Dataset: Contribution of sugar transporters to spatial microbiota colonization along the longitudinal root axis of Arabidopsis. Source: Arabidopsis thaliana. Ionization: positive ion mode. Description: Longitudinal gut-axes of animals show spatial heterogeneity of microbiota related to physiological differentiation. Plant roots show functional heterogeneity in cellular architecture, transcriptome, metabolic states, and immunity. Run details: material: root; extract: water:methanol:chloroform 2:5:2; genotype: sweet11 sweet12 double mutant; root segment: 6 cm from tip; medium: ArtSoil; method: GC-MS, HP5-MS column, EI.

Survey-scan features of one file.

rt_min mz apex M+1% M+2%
8.27 103.0 1.3e4 13 -
8.27 101.0 7.5e3 - -
8.28 73.1 9.1e4 10 -
8.28 131.1 5.7e4 13 10
8.28 117.1 4.7e4 16 9
8.28 116.1 2.2e4 - -
8.32 179.0 4.5e4 18 5
8.32 135.0 2.1e4 - -
8.32 105.0 2.1e4 - -
8.32 228.0 1.1e4 14 5
8.33 110.0 9.3e3 8 7
8.42 190.1 7.3e3 - -
8.42 175.1 3.4e4 16 2
8.45 132.1 1.8e4 - -
8.45 116.0 1.4e4 - -
8.46 117.0 1.8e4 - -
8.46 201.1 2.8e4 19 6
8.48 228.0 1.2e4 23 10
8.50 131.1 2.6e4 - -
8.52 84.1 1.6e4 - -
8.55 299.1 6.0e4 25 13
8.56 314.1 1.2e4 29 15
8.57 174.1 2.1e5 18 9
8.57 100.0 2.4e4 13 -
8.57 86.0 1.9e4 - -
8.57 133.0 1.1e4 - -
8.57 262.1 7.9e3 27 14
8.62 158.1 7.5e4 14 5
8.64 71.1 9.6e3 - -
8.65 87.0 1.2e4 - -
8.65 218.1 2.7e4 23 12
8.65 204.1 1.1e4 - -
8.65 85.1 7.5e3 - -
8.65 205.1 1.2e5 22 -
8.65 117.0 4.9e4 16 -
8.65 103.0 4.6e4 15 -
8.65 129.0 9.3e3 - -
8.65 116.0 8.0e3 - -
8.65 203.0 7.8e3 - -
8.66 73.1 9.9e5 9 8
8.66 147.1 3.1e5 16 10
8.66 133.0 2.5e5 - -
8.66 135.0 8.7e4 12 -
8.66 131.0 7.0e4 - -
8.66 151.0 5.3e4 12 13
8.66 115.0 3.6e4 - -
8.66 119.0 3.3e4 - -
8.66 177.0 2.8e4 - -
8.66 137.0 2.6e4 11 11
8.66 179.0 2.5e4 - -
8.66 121.0 2.2e4 12 30
8.66 105.0 1.8e4 - -
8.66 132.1 1.5e4 - -
8.66 166.9 1.2e4 11 15
8.66 61.0 1.0e4 11 -
8.66 197.0 9.4e3 14 -
8.66 89.0 7.2e3 - -
8.66 299.1 6.5e6 28 16
8.66 314.1 1.4e6 26 14
8.66 283.0 4.0e5 24 15
8.66 207.0 3.4e5 21 16
8.66 193.0 2.3e5 19 22
8.66 191.0 1.9e5 21 -
8.66 225.0 1.6e5 18 -
8.66 211.0 1.5e5 15 9
8.66 189.0 5.5e4 24 -
8.66 227.0 5.2e4 15 7
8.66 269.0 5.0e4 23 13
8.66 134.0 4.9e4 - -
8.66 221.1 4.4e4 23 20
8.66 180.9 3.2e4 14 24
8.66 267.0 2.3e4 24 -
8.66 165.0 2.2e4 20 -
8.66 253.0 2.2e4 24 -
8.66 255.0 1.8e4 23 12
8.66 163.0 1.3e4 19 -
8.66 239.0 8.8e3 18 26
8.66 178.0 7.7e3 - -
8.71 146.1 1.3e4 - -
8.73 173.0 3.2e4 15 -
8.73 131.0 2.6e4 - -
8.73 129.0 1.4e4 - -
8.73 101.0 1.3e4 - -
8.73 116.0 8.0e3 - -
8.76 171.0 7.6e3 - -
8.79 183.0 1.5e4 - -
8.83 180.0 7.3e3 21 -
8.87 158.1 5.2e4 13 5
8.87 117.1 1.2e4 - -
8.87 218.1 1.0e4 - -
8.87 219.1 8.0e3 - -
8.89 102.1 7.4e3 - -
8.91 142.1 2.3e4 16 8
9.02 174.1 4.9e4 18 10
9.03 248.1 1.0e4 27 16
9.04 247.1 1.3e4 - -
9.09 341.0 7.8e4 33 24
9.09 429.1 3.8e4 42 30
9.09 325.0 1.7e4 31 24
9.33 184.0 2.1e4 13 6
9.33 285.1 7.4e3 22 11
9.36 241.1 1.2e4 22 9
9.46 221.1 1.1e4 24 14
9.51 117.0 2.6e4 12 8
9.51 132.0 1.0e4 - -
9.51 215.1 3.8e4 17 6
9.51 73.1 5.6e4 - -
9.51 85.1 2.3e4 - -
9.51 114.1 2.3e4 - -
9.51 110.1 1.5e4 - -
9.51 95.1 1.5e4 - -
9.52 145.1 3.7e5 9 -
9.52 115.1 3.7e5 9 -
9.52 97.1 3.4e5 9 3
9.52 127.1 2.1e5 - -
9.52 129.1 1.5e5 13 17
9.52 69.1 1.1e5 - -
9.52 111.1 8.0e4 12 29
9.52 128.1 7.1e4 - -
9.52 109.1 6.8e4 - -
9.52 72.1 4.5e4 - -
9.52 71.1 4.2e4 - -
9.52 83.1 3.2e4 - -
9.52 87.1 3.0e4 8 20
9.52 201.2 2.5e4 14 3
9.52 84.1 2.1e4 - -
9.52 70.1 1.5e4 - -
9.52 96.1 1.4e4 - -
9.52 82.1 1.1e4 - -
9.52 157.1 7.5e3 16 19
9.52 67.1 7.4e3 - -
9.60 193.0 1.0e4 20 8
9.60 204.1 2.0e5 21 10
9.60 218.1 1.2e5 21 8
9.60 73.1 8.4e4 10 -
9.60 100.1 2.3e4 - -
9.60 188.1 2.0e4 - -
9.60 278.1 1.5e4 26 12
9.60 207.0 1.0e4 - -
9.60 133.0 9.4e3 - -
9.60 116.0 8.2e3 - -
9.60 189.0 7.8e3 - -
9.61 306.1 9.5e3 27 17
9.65 156.1 5.2e4 16 5
9.72 141.1 1.2e4 16 -
9.83 201.1 2.1e4 22 6
9.83 145.1 9.4e3 - -
9.90 218.1 8.3e4 - -
9.90 219.1 8.2e4 25 11
9.90 73.1 7.9e4 10 -
9.90 117.1 4.7e4 11 6
9.90 291.1 3.4e4 - -
9.90 101.1 2.0e4 - -
9.90 292.1 2.0e4 - -
9.90 129.0 1.1e4 - -
9.90 100.0 9.0e3 - -
9.90 203.0 7.6e3 - -
9.90 293.1 7.6e3 - -
9.90 128.1 1.5e4 - -
9.90 133.0 7.3e3 - -
9.91 71.1 1.7e4 - -
9.91 85.1 1.3e4 - -
9.99 221.1 4.2e4 21 13
9.99 281.0 1.6e4 32 -
9.99 355.1 1.0e4 34 27
9.99 267.0 9.7e3 28 22
10.04 201.1 2.6e4 18 8
10.04 145.1 1.2e4 - -
10.04 72.1 1.1e4 - -
10.07 220.1 1.0e4 27 12
10.39 218.1 3.5e4 21 8
10.46 243.1 1.4e4 24 10
10.57 224.0 9.6e3 15 6
10.64 350.1 1.7e4 32 19
10.72 255.1 7.2e3 24 -
10.78 155.1 7.7e3 21 -
10.89 415.0 9.1e3 - -
10.89 281.0 3.1e4 29 18
10.89 327.0 1.2e4 34 29
10.89 341.0 7.4e3 32 22
10.90 503.2 7.7e3 - -
10.92 73.1 5.0e4 10 -
10.92 245.0 1.1e4 23 14
10.92 189.1 8.3e3 - -
10.93 233.1 2.0e4 20 11
10.93 133.0 7.2e3 - -
11.02 174.1 1.7e4 18 -
11.03 73.1 4.5e4 11 -
11.03 116.1 1.7e4 - -
11.03 103.0 8.5e3 15 -
11.03 117.1 2.8e4 15 7
11.11 159.1 1.3e5 17 6
11.11 73.1 8.4e4 11 -
11.11 155.1 7.1e4 14 6
11.11 83.1 7.0e4 9 3
11.11 97.1 6.7e4 9 7
11.11 75.0 5.5e4 - -
11.11 216.1 4.7e4 24 7
11.11 245.1 4.2e4 23 7
11.11 69.0 3.4e4 - -
